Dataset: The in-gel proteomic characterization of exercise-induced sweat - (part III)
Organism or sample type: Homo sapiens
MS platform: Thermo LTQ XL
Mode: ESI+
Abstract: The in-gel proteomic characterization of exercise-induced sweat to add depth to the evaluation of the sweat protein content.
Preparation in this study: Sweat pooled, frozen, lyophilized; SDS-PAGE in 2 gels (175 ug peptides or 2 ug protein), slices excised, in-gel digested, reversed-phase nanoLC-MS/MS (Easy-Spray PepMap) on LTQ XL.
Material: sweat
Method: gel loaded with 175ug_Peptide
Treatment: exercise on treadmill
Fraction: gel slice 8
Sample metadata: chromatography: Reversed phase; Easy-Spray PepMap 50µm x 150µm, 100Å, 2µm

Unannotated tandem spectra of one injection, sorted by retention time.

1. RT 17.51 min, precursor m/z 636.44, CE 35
395.31 11
508.44 100
521.82 8
522.83 3
541.64 7
542.83 4
617.73 17
618.56 21

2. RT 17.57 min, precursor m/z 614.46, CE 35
260.00 8
337.25 13
355.29 16
373.38 18
440.27 12
450.41 10
468.32 59
477.97 6
486.35 39
499.84 20
500.76 10
519.86 42
520.87 27
537.58 7
550.90 8
554.32 9
569.92 9
572.19 8
576.18 11
577.01 5
578.00 16
578.91 7
585.87 5
590.41 7
594.62 5
595.82 100
596.67 71
597.54 11

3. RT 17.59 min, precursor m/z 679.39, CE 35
226.16 16
463.33 9
487.40 7
497.37 24
504.96 6
523.39 9
542.89 9
543.83 5
559.47 6
564.79 37
565.85 8
582.37 5
583.37 6
584.68 16
585.81 14
590.55 5
598.77 5
603.45 5
619.28 22
621.71 5
643.06 25
645.34 17
658.77 6
659.40 12
660.68 64
661.41 40
662.42 100
663.70 5

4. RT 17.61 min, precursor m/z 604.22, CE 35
379.94 8
423.04 6
467.81 16
489.84 32
506.81 7
508.07 49
509.74 50
510.98 23
523.79 9
527.62 16
543.45 62
544.31 100
546.70 6
549.92 7
558.05 6
560.05 8
561.40 17
567.19 18
568.14 51
569.19 10
570.48 6
576.35 12
583.21 8
584.31 6
585.59 91
586.32 68
587.04 42
604.09 13

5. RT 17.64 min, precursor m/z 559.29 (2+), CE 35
219.07 4
303.16 4
440.22 15
464.76 4
479.35 6
499.28 100
517.29 10
540.83 17
541.76 10
542.50 4

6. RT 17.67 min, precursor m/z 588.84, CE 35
452.20 4
452.95 6
474.35 18
475.17 7
492.69 9
494.01 7
494.90 20
502.93 4
512.38 8
513.09 3
517.19 3
529.35 21
537.81 4
543.45 4
544.80 10
547.09 6
552.14 9
553.07 14
560.37 4
561.38 4
567.13 3
569.87 33
570.85 100
571.81 10
579.17 6
588.91 13

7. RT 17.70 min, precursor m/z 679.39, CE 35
226.18 17
394.30 6
463.29 10
480.28 7
487.36 5
497.31 27
505.29 8
522.37 7
523.34 7
542.87 8
559.33 11
564.86 25
565.82 4
583.13 9
584.71 17
585.82 7
601.08 5
602.41 5
617.35 5
619.27 22
634.73 5
642.97 23
644.43 6
645.41 16
659.24 25
660.60 25
661.25 66
662.36 100

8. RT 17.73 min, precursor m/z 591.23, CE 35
476.87 6
496.90 15
497.83 4
530.60 14
531.29 100
546.22 11
547.22 8
553.26 3
554.93 4
556.04 3
572.83 30
573.66 20

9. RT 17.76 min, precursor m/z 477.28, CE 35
179.00 4
236.09 42
247.19 16
335.22 11
347.13 19
362.34 11
363.09 15
364.14 11
374.24 7
380.59 9
382.92 28
383.92 9
390.29 5
406.28 31
420.36 9
431.27 5
432.93 9
440.78 11
442.32 48
443.21 14
449.19 6
454.06 5
457.10 7
458.94 100
460.09 45
461.23 8
467.80 5
477.55 5

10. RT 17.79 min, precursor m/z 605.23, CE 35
423.18 6
468.88 15
490.92 37
507.62 10
508.24 26
509.22 26
510.79 36
511.68 9
543.69 28
544.30 77
545.13 46
547.41 7
550.12 18
551.13 8
560.58 11
561.47 7
562.33 6
563.30 7
568.38 53
569.26 71
572.90 6
575.40 6
584.39 10
586.23 51
586.97 100
587.75 34
595.99 7
604.92 20

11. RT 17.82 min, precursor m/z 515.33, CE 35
157.98 8
175.07 47
207.99 4
214.13 5
225.06 13
242.07 41
257.09 58
271.27 9
274.24 15
306.21 3
324.29 5
325.29 4
341.12 16
367.22 11
368.27 11
382.29 3
385.36 10
400.94 3
402.26 4
420.69 9
421.77 3
463.30 6
470.45 4
473.35 5
480.34 43
481.40 52
497.15 38
498.31 100

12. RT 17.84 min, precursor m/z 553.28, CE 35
422.21 26
438.38 10
439.02 4
458.70 7
493.26 100
511.30 5
516.85 5
518.17 19
533.98 3
534.76 32
535.53 13
536.26 34

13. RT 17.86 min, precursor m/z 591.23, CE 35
454.95 4
476.98 6
496.86 14
497.87 3
530.26 7
531.27 100
546.24 16
547.26 7
549.56 4
553.17 5
554.91 3
570.84 3
572.18 6
572.95 35
573.80 9

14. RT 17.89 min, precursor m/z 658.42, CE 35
303.32 9
349.31 8
416.26 38
417.31 14
462.46 63
475.31 11
522.58 7
530.30 6
538.39 12
543.56 13
544.41 12
545.20 10
560.45 6
562.39 11
563.65 18
564.68 12
581.54 9
598.32 27
599.95 7
600.67 7
613.92 16
621.97 27
638.37 44
639.83 100
640.69 56
641.76 11
648.14 8
658.70 8

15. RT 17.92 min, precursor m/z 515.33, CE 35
158.12 8
175.03 43
208.02 4
214.15 5
225.16 13
242.10 40
257.08 59
271.25 8
274.26 17
323.24 3
324.15 5
325.10 4
341.17 17
367.13 13
368.22 10
382.33 6
385.22 10
402.35 7
420.88 4
421.88 4
463.27 5
473.32 4
479.21 5
480.33 39
481.31 58
497.23 38
498.33 100

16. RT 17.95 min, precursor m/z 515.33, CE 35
158.19 10
175.05 60
207.98 5
214.11 8
224.54 5
225.20 12
242.14 49
257.15 76
271.22 11
274.32 16
323.27 6
324.23 6
325.21 5
341.07 23
367.28 12
368.23 14
382.27 7
385.41 10
400.74 5
402.23 6
420.61 10
463.22 6
473.31 6
480.34 58
481.35 81
496.86 29
497.64 38
498.37 100

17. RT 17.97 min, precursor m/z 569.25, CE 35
328.18 4
454.82 17
474.84 5
475.93 5
508.70 30
509.30 100
532.94 5
549.98 3
550.88 53
551.76 19
552.50 3

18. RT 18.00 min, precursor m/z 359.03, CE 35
264.97 5
268.94 4
314.97 5
329.38 3
340.91 100
341.90 8
350.36 3
358.96 8

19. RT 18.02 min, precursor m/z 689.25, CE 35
553.03 5
575.23 100
591.28 4
594.81 5
628.70 6
629.34 23
670.72 20
671.50 13

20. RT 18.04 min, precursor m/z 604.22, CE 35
393.10 6
422.87 7
467.98 6
489.77 24
506.02 5
508.08 37
509.70 28
510.83 12
527.99 8
530.01 5
531.94 5
541.73 5
543.32 42
544.24 98
549.64 7
550.27 15
561.26 14
565.87 5
567.43 19
568.26 67
573.64 7
580.34 6
583.46 15
584.44 11
585.31 30
586.04 100
586.85 23
594.49 11

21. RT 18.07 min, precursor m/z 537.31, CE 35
381.24 18
442.93 3
476.76 6
477.37 37
519.25 100
520.35 5

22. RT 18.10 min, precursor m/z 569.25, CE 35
454.79 7
474.82 5
508.06 9
509.21 100
533.36 3
550.14 5
550.97 34
551.90 8

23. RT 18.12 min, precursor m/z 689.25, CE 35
515.34 4
553.12 5
575.30 100
594.68 4
595.85 3
629.15 30
670.75 16
671.57 13

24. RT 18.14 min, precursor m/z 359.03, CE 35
264.94 4
269.04 5
269.91 5
271.05 4
322.69 4
329.25 8
340.22 7
340.86 100
341.86 7
343.12 3
350.21 11
358.68 11

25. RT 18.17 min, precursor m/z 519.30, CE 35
404.68 7
405.79 5
424.85 13
425.81 8
442.95 3
447.20 5
473.72 3
475.94 3
477.26 100
480.46 3
482.79 8
484.00 4
500.23 9
500.95 54
501.87 29
502.97 5
504.28 4
510.37 7

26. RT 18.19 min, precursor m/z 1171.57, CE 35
930.06 27
940.58 11
944.20 35
1021.71 21
1034.94 58
1035.62 11
1056.56 59
1057.43 28
1065.29 11
1075.07 25
1077.04 18
1094.57 20
1098.54 15
1119.77 28
1124.95 26
1128.00 29
1135.41 21
1137.24 85
1140.72 21
1142.23 24
1144.43 15
1146.74 22
1148.00 56
1149.01 73
1149.79 96
1151.77 33
1153.02 100
1154.02 66

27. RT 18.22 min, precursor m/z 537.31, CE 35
381.23 19
477.27 42
519.26 100
520.42 5

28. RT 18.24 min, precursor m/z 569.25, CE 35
454.90 8
474.94 4
508.17 7
509.26 100
533.29 4
550.14 5
550.96 28
551.74 9
568.93 3

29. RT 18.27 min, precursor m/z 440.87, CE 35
158.95 18
303.35 5
305.02 4
311.82 4
325.84 8
326.92 12
345.06 5
346.05 9
346.99 17
379.93 12
380.93 5
382.97 4
396.20 17
397.10 10
398.11 6
398.94 7
404.21 4
405.11 5
410.16 4
411.19 5
419.79 9
421.20 20
422.09 68
422.97 100
423.76 17
430.96 10
431.82 6
440.85 9

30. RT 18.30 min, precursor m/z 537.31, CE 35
381.23 23
476.59 5
477.32 47
518.63 11
519.33 100

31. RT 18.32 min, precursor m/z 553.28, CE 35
421.69 4
422.38 25
438.36 14
458.85 6
493.21 100
509.34 3
511.26 4
518.38 12
534.93 31
536.16 31

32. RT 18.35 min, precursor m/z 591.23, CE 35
476.73 5
496.88 9
531.15 100
546.29 8
547.22 6
549.59 4
554.95 3
572.98 33
573.80 10

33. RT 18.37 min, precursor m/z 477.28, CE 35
236.12 35
247.03 37
264.13 6
282.07 5
335.21 16
346.29 5
347.33 15
348.11 5
362.86 13
364.28 14
365.32 5
374.16 14
380.83 13
382.99 19
383.93 13
390.19 5
406.23 30
432.83 5
433.97 7
439.17 7
440.95 9
442.36 32
443.39 18
449.10 5
454.95 5
456.90 5
458.88 100
459.99 56

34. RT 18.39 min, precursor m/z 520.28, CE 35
425.85 4
426.98 4
460.40 3
477.31 100
478.33 12
483.99 3
500.69 3
501.77 24
502.96 16
510.40 4

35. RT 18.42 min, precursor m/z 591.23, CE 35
477.01 5
496.94 9
497.90 5
530.54 15
531.22 100
546.17 10
547.22 9
555.05 6
571.02 4
572.20 5
573.08 36
574.02 7

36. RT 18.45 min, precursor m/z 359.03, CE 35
264.92 7
269.06 4
270.18 9
278.96 8
315.07 5
322.95 5
326.87 3
329.45 7
338.84 7
340.40 14
341.03 100
342.07 8
349.34 4
350.28 7
358.67 15

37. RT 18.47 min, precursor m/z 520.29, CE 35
405.85 4
426.18 4
427.01 3
476.77 15
477.39 100
478.32 13
483.82 4
501.33 6
501.98 26
503.04 11

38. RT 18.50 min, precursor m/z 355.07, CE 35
260.76 4
267.02 100
284.88 13
336.92 35
337.93 4

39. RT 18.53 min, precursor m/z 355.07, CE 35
260.99 3
267.00 100
285.04 11
336.88 38
337.77 8
339.06 3

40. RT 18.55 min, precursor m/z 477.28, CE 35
236.13 56
246.47 7
247.13 23
264.10 9
335.23 18
346.38 11
347.22 23
362.33 13
363.01 14
364.31 14
374.20 10
381.01 7
382.87 26
383.80 13
405.90 11
406.51 24
432.37 7
433.69 9
435.80 8
440.92 7
442.29 49
443.36 10
456.87 14
458.16 11
458.91 100
459.98 53
467.63 12
468.46 8

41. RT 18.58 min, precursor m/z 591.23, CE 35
476.99 7
496.88 10
497.77 4
530.48 12
531.26 100
546.25 13
547.15 7
549.29 6
553.34 3
554.50 6
555.40 4
571.70 4
572.93 39
573.96 10

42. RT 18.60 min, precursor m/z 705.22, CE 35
531.18 6
568.83 6
573.08 4
576.13 4
590.72 47
591.38 79
611.02 18
611.94 14
636.42 5
644.60 33
645.27 100
650.69 5
658.69 5
660.03 4
660.89 5
661.55 4
663.28 5
667.95 6
668.99 14
670.00 4
680.17 5
684.84 9
686.18 13
686.83 58
687.54 41
688.41 5
695.26 4
696.39 5

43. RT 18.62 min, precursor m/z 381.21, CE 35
178.92 17
247.14 11
264.01 23
267.01 4
282.19 97
286.97 5
287.96 8
335.31 6
337.02 4
337.94 5
339.78 5
345.20 11
346.18 5
351.38 3
360.92 3
362.85 100
363.87 26
371.99 3

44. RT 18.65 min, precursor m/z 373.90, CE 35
147.10 6
158.71 9
236.20 4
277.03 3
277.97 7
279.01 4
279.96 17
313.09 4
314.04 3
329.29 4
330.23 4
331.13 4
332.45 5
337.07 7
337.94 8
338.90 4
343.18 4
344.20 7
346.08 6
353.25 4
354.07 5
355.09 55
355.91 100
356.91 13
359.04 4
364.12 6
365.39 10
374.09 13

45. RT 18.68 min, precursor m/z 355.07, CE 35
260.84 5
266.95 100
284.99 13
336.91 43
337.97 4
339.01 4
354.76 5

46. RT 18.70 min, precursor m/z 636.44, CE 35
395.27 13
462.34 3
508.48 100
521.87 9
522.81 6
541.81 12
542.76 8
573.04 3
576.19 4
578.71 4
591.99 3
599.96 7
600.71 3
617.81 34
618.69 25
620.63 3
627.62 4

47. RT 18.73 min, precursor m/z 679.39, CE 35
212.16 5
226.23 13
272.28 5
394.19 8
463.31 13
487.35 10
497.42 29
522.34 6
523.31 6
542.84 4
548.28 4
559.44 5
564.84 11
565.90 6
583.43 7
584.83 8
585.88 4
617.51 5
619.30 18
621.40 4
634.70 5
643.03 16
645.35 17
659.07 13
659.89 6
660.91 42
662.28 100
666.58 4

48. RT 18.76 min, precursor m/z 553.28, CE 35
422.27 27
438.32 16
458.88 3
493.20 100
511.27 5
518.24 19
534.16 7
534.90 18
535.61 13
536.44 22

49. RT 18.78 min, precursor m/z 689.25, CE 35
515.34 5
553.12 7
569.30 4
575.29 100
591.32 4
628.51 6
629.25 31
652.71 4
653.33 4
669.70 3
670.97 27
672.15 5

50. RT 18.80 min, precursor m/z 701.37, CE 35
545.41 12
564.88 3
581.43 4
586.82 12
606.82 10
607.82 4
641.37 36
657.04 4
663.20 5
664.71 5
665.54 3
681.48 9
682.72 25
683.44 100
684.50 3
689.16 3

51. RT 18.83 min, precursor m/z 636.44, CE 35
395.27 11
462.27 5
508.35 100
516.46 4
521.87 15
540.62 3
541.74 8
542.95 9
560.32 3
576.48 8
578.70 4
592.04 3
594.31 3
599.80 8
617.91 41
618.72 18
619.47 5
627.52 3
636.74 5
